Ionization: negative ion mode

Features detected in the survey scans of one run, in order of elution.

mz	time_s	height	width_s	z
1048.768	1037	2.6e1	5	-
1172.858	1037	2.6e1	4	-
1100.795	1037	2.6e1	8	-
1239.906	1037	6.5e1	9	-
1155.831	1037	6.5e1	3	-
927.726	1037	3.7e1	6	-
991.747	1037	3.1e1	4	-
920.664	1037	2.2e1	5	-
926.242	1037	1.9e1	4	-
1115.823	1038	4.6e1	6	-
900.685	1038	7.9e1	6	-
704.473	1038	4.8e1	3	-
1241.899	1038	4.6e1	7	-
807.619	1038	4.5e1	4	-
1001.804	1038	3.6e1	5	-
1061.790	1038	3.0e1	6	-
1283.944	1038	2.6e1	6	-
869.506	1039	5.9e1	6	-
791.564	1039	4.4e1	4	-
263.169	1039	2.7e1	12	-
1155.842	1039	6.4e1	11	-
1197.908	1039	5.9e1	12	1
1143.831	1039	5.2e1	3	-
921.676	1039	3.7e1	5	-
914.677	1039	3.7e1	4	-
1255.885	1039	2.7e1	4	-
123.906	1039	2.4e1	7	-
1223.885	1039	2.3e1	3	-
1367.004	1039	1.8e1	7	-
1051.796	1040	7.4e1	9	-
924.722	1040	5.5e1	5	-
953.765	1040	4.6e1	6	-
623.467	1040	3.7e1	4	-
1034.790	1040	5.7e1	4	-
800.597	1040	5.5e1	4	-
957.712	1040	4.7e1	4	-
1167.867	1040	3.1e1	4	-
655.495	1041	7.5e1	11	-
889.684	1041	6.5e1	5	-
1239.888	1041	5.8e1	5	1
